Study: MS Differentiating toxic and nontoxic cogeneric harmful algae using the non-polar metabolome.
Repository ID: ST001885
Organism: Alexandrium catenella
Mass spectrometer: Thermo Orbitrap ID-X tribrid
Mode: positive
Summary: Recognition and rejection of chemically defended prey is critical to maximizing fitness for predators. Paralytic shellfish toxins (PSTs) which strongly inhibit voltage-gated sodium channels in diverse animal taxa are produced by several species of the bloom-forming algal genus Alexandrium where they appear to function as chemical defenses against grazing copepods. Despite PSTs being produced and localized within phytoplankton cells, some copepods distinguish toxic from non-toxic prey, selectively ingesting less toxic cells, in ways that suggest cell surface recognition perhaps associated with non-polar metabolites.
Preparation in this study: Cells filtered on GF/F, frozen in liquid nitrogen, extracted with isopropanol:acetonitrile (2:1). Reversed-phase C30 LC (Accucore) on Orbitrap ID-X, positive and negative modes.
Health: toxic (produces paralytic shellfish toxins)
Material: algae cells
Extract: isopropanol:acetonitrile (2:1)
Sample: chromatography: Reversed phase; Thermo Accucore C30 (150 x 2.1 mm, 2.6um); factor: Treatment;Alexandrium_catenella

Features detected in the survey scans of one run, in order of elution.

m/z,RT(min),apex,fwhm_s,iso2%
151.035,0.73,3.7e6,2,18
826.500,0.73,1.9e6,2,-
223.989,0.73,1.6e6,3,-
498.644,0.73,5.7e5,5,-
170.066,0.74,3.1e6,3,-
718.913,0.74,2.2e6,3,-
542.336,0.74,1.8e6,5,-
571.687,0.74,1.6e6,4,-
512.985,0.74,1.6e6,4,-
586.362,0.74,1.4e6,3,-
762.939,0.74,1.2e6,4,-
242.000,0.74,1.1e6,3,-
680.425,0.74,1.1e6,4,-
658.411,0.74,1.0e6,4,-
254.987,0.74,9.3e5,2,-
679.398,0.74,8.7e5,2,-
542.808,0.74,8.2e5,3,-
284.047,0.74,7.8e5,3,-
172.064,0.74,7.3e5,2,-
548.346,0.74,7.0e5,3,-
1018.600,0.74,5.9e5,6,-
657.385,0.74,5.9e5,6,-
192.159,0.74,4.1e6,4,-
804.488,0.74,3.7e6,5,-
674.886,0.74,2.8e6,3,-
630.860,0.74,2.6e6,3,-
696.900,0.74,2.6e6,3,-
652.873,0.74,2.6e6,3,-
180.102,0.74,2.4e6,4,-
608.847,0.74,2.0e6,3,-
496.304,0.74,2.0e6,5,-
465.285,0.74,1.9e6,5,-
740.926,0.74,1.9e6,3,-
299.160,0.74,1.8e6,4,-
527.661,0.74,1.7e6,3,-
586.834,0.74,1.6e6,3,-
1092.673,0.74,1.5e6,4,-
564.821,0.74,1.5e6,3,-
509.312,0.74,1.4e6,3,-
1136.700,0.74,1.2e6,4,-
474.291,0.74,1.2e6,6,-
665.419,0.74,1.1e6,5,-
399.246,0.74,9.9e5,6,-
1005.625,0.74,9.0e5,5,-
1106.653,0.74,8.6e5,5,-
784.952,0.74,8.3e5,3,-
1062.626,0.74,7.9e5,6,-
592.372,0.74,7.7e5,4,-
531.325,0.74,7.3e5,4,-
1282.757,0.74,7.1e5,4,-
252.144,0.74,6.8e5,4,-
806.965,0.74,6.8e5,2,-
613.359,0.74,6.8e5,4,-
873.467,0.74,6.7e5,3,-
702.438,0.74,6.6e5,5,-
921.524,0.74,6.5e5,2,-
227.139,0.74,6.4e5,4,-
1151.682,0.74,6.0e5,6,-
190.056,0.74,5.7e5,4,-
965.550,0.74,5.6e5,3,-
518.317,0.75,4.3e6,4,-
347.145,0.75,4.2e6,4,-
555.354,0.75,3.7e6,4,-
511.327,0.75,3.5e6,5,-
533.340,0.75,3.4e6,5,-
577.367,0.75,3.3e6,4,-
599.380,0.75,2.3e6,5,-
437.236,0.75,2.3e6,3,-
621.393,0.75,1.9e6,4,-
184.032,0.75,1.9e6,2,-
525.288,0.75,1.8e6,3,-
613.341,0.75,1.8e6,3,-
557.012,0.75,1.8e6,4,-
481.262,0.75,1.6e6,3,-
283.175,0.75,1.6e6,2,-
245.113,0.75,1.5e6,4,-
643.406,0.75,1.5e6,4,-
701.393,0.75,1.5e6,2,-
569.314,0.75,1.4e6,3,-
848.514,0.75,1.3e6,4,-
657.367,0.75,1.3e6,4,-
745.419,0.75,1.1e6,3,-
789.446,0.75,9.7e5,3,-
877.498,0.75,9.5e5,3,-
173.448,0.75,9.4e5,7,-
1180.726,0.75,8.3e5,5,-
833.472,0.75,7.7e5,3,-
636.398,0.75,6.9e5,4,-
202.180,0.75,6.6e5,2,-
930.548,0.75,6.6e5,6,-
616.834,0.75,5.8e5,3,-
917.493,0.75,5.7e5,2,-
1009.577,0.75,5.6e5,3,-
194.060,0.76,5.4e6,7,17
445.288,0.76,3.2e6,4,-
349.183,0.76,3.1e6,3,-
423.275,0.76,3.0e6,4,-
171.044,0.76,2.6e6,3,15
393.210,0.76,2.5e6,3,-
213.091,0.76,2.4e6,7,-
305.157,0.76,2.3e6,3,-
153.034,0.76,2.2e6,7,-
401.262,0.76,1.9e6,4,-
1048.647,0.76,1.8e6,5,-
443.272,0.76,1.7e6,5,-
487.299,0.76,1.7e6,5,-
604.354,0.76,1.6e6,5,-
421.259,0.76,1.6e6,5,-
331.008,0.76,1.5e6,2,-
267.014,0.76,1.2e6,4,-
324.973,0.76,8.2e5,3,-
687.432,0.76,8.2e5,4,-
308.041,0.76,7.4e5,4,-
195.061,0.76,7.0e5,4,-
174.149,0.76,6.7e5,4,-
1224.752,0.76,6.7e5,4,-
614.385,0.76,6.7e5,5,-
260.113,0.76,6.7e5,6,-
682.873,0.76,6.4e5,4,-
520.795,0.76,6.3e5,4,-
828.516,0.77,5.1e6,5,-
311.108,0.77,4.9e6,2,-
780.459,0.77,4.8e6,4,-
872.543,0.77,4.2e6,4,15
736.433,0.77,3.9e6,5,-
824.485,0.77,3.7e6,5,-
692.406,0.77,3.5e6,4,-
868.511,0.77,3.4e6,5,20
489.314,0.77,3.1e6,5,-
467.301,0.77,3.0e6,5,-
960.595,0.77,2.8e6,4,-
341.037,0.77,2.7e6,2,-
371.228,0.77,2.6e6,3,-
912.537,0.77,2.1e6,5,-
343.034,0.77,1.5e6,3,-
956.564,0.77,1.4e6,4,-
539.304,0.77,1.1e6,2,-
333.005,0.77,1.1e6,2,-
560.328,0.77,1.0e6,6,-
261.131,0.77,8.7e5,2,-
516.301,0.77,8.0e5,4,-
335.002,0.77,7.3e5,3,-
1150.679,0.77,7.0e5,6,-
453.210,0.77,6.3e5,4,-
409.183,0.77,5.9e5,3,-
553.338,0.77,5.7e5,4,-
392.749,0.77,5.6e5,4,-
283.175,0.78,5.3e6,3,-
238.086,0.78,5.2e6,2,11
916.569,0.78,3.4e6,6,15
300.202,0.78,3.3e6,3,-
798.506,0.78,3.1e6,3,-
407.225,0.78,3.1e6,2,-
363.199,0.78,3.0e6,3,-
648.380,0.78,2.8e6,5,-
1004.621,0.78,2.6e6,4,-
321.137,0.78,2.5e6,3,-
319.173,0.78,2.2e6,2,-
842.532,0.78,1.8e6,3,-
451.251,0.78,1.8e6,2,-
239.149,0.78,1.6e6,4,-
495.278,0.78,1.3e6,2,-
169.111,0.78,9.6e5,2,-
386.257,0.78,8.8e5,2,-
365.157,0.78,8.1e5,3,-
408.270,0.78,7.9e5,3,-
886.558,0.78,7.9e5,2,-
583.330,0.78,6.5e5,2,-
1000.590,0.78,6.3e5,6,-
724.450,0.78,6.0e5,5,-
1194.705,0.78,6.0e5,6,-
241.079,0.78,5.9e5,3,-
297.191,0.79,4.9e6,3,-
754.480,0.79,4.7e6,3,-
385.243,0.79,3.3e6,2,-
423.199,0.79,2.4e6,3,-
379.173,0.79,2.2e6,3,-
332.129,0.79,1.9e6,3,-
453.845,0.79,1.8e6,4,-
701.494,0.79,1.4e6,3,-
423.777,0.79,1.3e6,5,-
379.249,0.79,1.1e6,5,-
511.251,0.79,9.9e5,3,-
372.223,0.79,9.5e5,3,-
416.249,0.79,9.5e5,3,-
415.254,0.79,9.0e5,4,-
328.233,0.79,8.8e5,3,-
429.269,0.79,8.6e5,3,-
555.278,0.79,7.5e5,3,-
205.066,0.79,6.9e5,3,-
340.259,0.79,6.7e5,3,-
905.680,0.79,6.6e5,3,-
465.046,0.79,6.5e5,3,-
460.275,0.79,6.3e5,4,-
244.118,0.79,6.1e5,3,-
430.283,0.79,5.8e5,3,-
386.275,0.80,2.9e6,3,-
216.123,0.80,2.6e6,3,-
430.301,0.80,2.0e6,3,-
342.249,0.80,1.7e6,3,-
696.538,0.80,1.5e6,3,-
467.225,0.80,1.2e6,3,-
227.175,0.80,1.2e6,3,-
253.165,0.80,1.2e6,3,-
518.353,0.80,8.9e5,3,-
460.312,0.80,8.8e5,4,-
416.285,0.80,8.5e5,4,-
474.327,0.80,8.3e5,3,-
270.191,0.80,7.4e5,2,-
504.338,0.80,5.8e5,4,-
548.364,0.80,5.7e5,3,-
724.570,0.81,2.3e6,4,-
372.259,0.81,7.7e5,5,-
242.139,0.81,7.5e5,4,-
498.401,0.81,7.0e5,2,-
256.154,0.82,6.6e5,4,-
344.207,0.85,1.3e6,3,-
354.984,0.85,9.0e5,4,-
251.185,0.85,8.7e5,3,-
730.380,0.85,6.3e5,4,-
560.343,0.85,6.0e5,3,-
267.123,0.85,5.8e5,4,-
239.128,0.86,8.5e5,4,-
291.123,0.86,7.0e5,4,-
351.180,0.89,1.6e6,4,-
336.228,0.89,6.2e5,3,-
171.149,0.90,2.7e6,3,-
347.149,0.90,1.1e6,4,-
274.093,0.90,5.7e5,4,-
345.272,0.91,1.0e6,3,-
292.104,0.91,6.9e5,4,-
343.259,0.91,6.3e5,3,-
237.149,0.91,5.9e5,4,-
823.514,0.94,2.6e6,4,-
845.527,0.94,1.8e6,4,-
867.540,0.94,1.0e6,4,-
484.348,0.94,6.3e5,4,-
779.487,0.95,5.0e6,4,-
801.501,0.95,3.8e6,4,-
800.604,0.95,1.9e6,2,-
906.636,0.95,1.5e6,4,12
950.662,0.95,9.4e5,4,-
528.374,0.95,8.3e5,4,-
814.619,0.95,7.9e5,3,-
506.361,0.95,7.4e5,4,-
772.572,0.95,7.4e5,2,-
1320.809,0.95,6.5e5,4,31
584.371,0.95,6.4e5,4,-
647.409,0.96,5.1e6,4,-
774.558,0.96,2.4e6,4,12
818.584,0.96,2.2e6,4,13
862.610,0.96,2.0e6,4,13
730.531,0.96,2.0e6,4,10
686.505,0.96,1.3e6,4,13
642.479,0.96,6.9e5,4,-
1276.783,0.96,5.7e5,4,30
625.396,0.96,3.8e6,4,-
603.382,0.96,2.6e6,4,-
581.369,0.96,1.4e6,4,-
559.356,0.96,8.8e5,4,-
233.132,0.96,5.9e5,3,-
334.238,0.98,9.8e5,4,-
283.154,0.98,9.5e5,3,-
223.133,0.98,6.2e5,3,-
588.374,0.99,2.3e6,4,6
328.212,0.99,6.9e5,4,-
343.188,1.01,2.4e6,3,-
199.180,1.01,1.0e6,3,-
578.369,1.04,9.2e5,15,-
576.353,1.04,6.9e5,5,-
177.055,1.05,6.9e5,3,-
950.589,1.06,7.5e5,4,-
484.312,1.06,6.3e5,4,-
462.299,1.06,5.8e5,3,-
528.338,1.06,5.8e5,3,-
594.364,1.06,5.6e5,9,-
862.537,1.07,1.2e6,3,14
818.511,1.07,1.1e6,4,-
906.563,1.07,1.0e6,3,19
506.325,1.07,6.9e5,4,-
393.286,1.08,4.4e6,3,2
421.317,1.08,3.6e6,3,-
376.259,1.08,2.8e6,3,-
774.485,1.08,1.0e6,4,14
730.459,1.08,8.6e5,3,12
686.432,1.08,6.4e5,4,-
778.516,1.09,8.9e5,3,13
734.490,1.09,8.1e5,4,10
822.542,1.09,7.3e5,3,-
690.464,1.10,1.0e6,3,-
269.295,1.10,9.6e5,3,-
646.437,1.10,7.6e5,3,-
343.295,1.10,7.2e5,3,-
710.426,1.10,6.7e5,3,-
682.395,1.10,6.4e5,4,-
602.411,1.11,6.8e5,3,-
558.385,1.11,6.3e5,4,-
514.359,1.12,5.8e5,3,-
470.332,1.13,6.6e5,3,-
426.306,1.13,5.6e5,3,-
502.316,1.14,4.0e6,3,17
516.332,1.14,1.5e6,4,-
702.494,1.14,1.1e6,3,-
459.249,1.14,9.4e5,4,-
486.266,1.14,7.0e5,4,-
488.301,1.14,6.6e5,3,-
503.312,1.15,1.6e6,4,6
437.193,1.15,1.2e6,4,-
306.243,1.15,6.7e5,4,-
354.984,1.17,3.7e6,3,18
815.516,1.17,2.3e6,6,-
837.529,1.17,1.6e6,5,-
750.480,1.17,1.4e6,6,-
623.112,1.17,1.2e6,3,20
536.007,1.17,1.0e6,3,-
859.542,1.17,9.4e5,5,-
244.264,1.17,7.9e5,4,-
881.555,1.17,7.2e5,4,-
793.503,1.18,3.0e6,5,-
662.463,1.18,1.1e6,3,-
637.127,1.18,9.0e5,3,21
749.477,1.19,3.5e6,6,-
771.490,1.19,3.4e6,6,-
727.464,1.20,4.3e6,6,-
705.451,1.20,3.6e6,6,-
683.437,1.20,3.1e6,6,-
432.251,1.20,1.3e6,3,-
802.589,1.20,6.5e5,5,-
387.193,1.20,5.9e5,3,-
846.615,1.20,5.6e5,6,-
639.411,1.21,1.7e6,6,-
661.424,1.22,2.6e6,6,-
800.604,1.22,5.8e5,3,-
695.325,1.23,1.6e6,3,6
617.398,1.23,1.2e6,7,-
595.385,1.23,7.3e5,7,-
718.401,1.23,7.2e5,3,-
217.159,1.23,5.8e5,4,-
1069.716,1.24,6.9e5,4,25
508.327,1.25,4.1e6,3,3
244.264,1.25,6.6e5,3,-
724.442,1.26,1.7e6,6,14
696.411,1.26,1.0e6,5,12
437.193,1.26,9.4e5,7,-
271.144,1.26,6.2e5,4,-
390.264,1.27,6.2e5,3,-
361.342,1.28,6.9e5,3,-
492.353,1.32,1.6e6,3,-
460.327,1.32,8.5e5,3,-
759.497,1.32,7.8e5,4,-
697.341,1.32,2.2e6,3,7
737.485,1.32,1.3e6,4,-
304.285,1.32,9.4e5,8,-
720.417,1.32,8.2e5,3,-
596.437,1.32,7.0e5,4,-
693.458,1.33,3.1e6,3,-
715.471,1.33,2.1e6,4,-
508.384,1.33,1.2e6,4,-
552.411,1.33,1.0e6,4,-
510.342,1.33,7.8e5,3,-
649.432,1.34,5.0e6,4,-
671.445,1.34,3.7e6,4,-
304.300,1.34,2.0e6,3,-
464.358,1.34,1.0e6,4,-
354.984,1.34,6.8e5,4,-
420.332,1.34,6.4e5,4,-
1280.830,1.35,6.4e5,4,36
627.419,1.36,5.4e6,4,-
1192.777,1.36,1.4e6,4,30
1236.804,1.36,1.0e6,4,24
1148.751,1.37,2.0e6,4,22
597.408,1.37,5.9e5,3,-
1104.725,1.38,2.4e6,3,22
1060.699,1.39,3.1e6,3,19
890.568,1.39,9.7e5,4,-
934.595,1.39,6.4e5,4,17
498.327,1.39,6.0e5,4,-
1016.673,1.40,3.6e6,4,17
846.542,1.40,1.1e6,3,-
370.295,1.40,6.5e5,3,-
307.227,1.40,5.8e5,3,-
492.353,1.41,5.3e6,4,-
495.340,1.41,4.8e6,3,-
972.647,1.41,3.8e6,3,16
297.326,1.41,8.7e5,3,-
802.516,1.41,8.3e5,4,-
325.237,1.41,5.6e5,4,-
928.621,1.42,3.6e6,3,17
473.327,1.42,2.4e6,4,-
758.490,1.42,6.9e5,3,-
884.594,1.43,3.6e6,3,10
840.568,1.43,3.4e6,4,10
451.314,1.43,1.3e6,4,-
458.288,1.43,9.3e5,4,-
806.548,1.43,7.5e5,3,-
850.574,1.43,6.6e5,4,-
349.237,1.43,4.5e6,3,-
1043.555,1.43,2.5e6,3,16
796.542,1.43,2.4e6,4,9
257.190,1.43,1.4e6,3,-
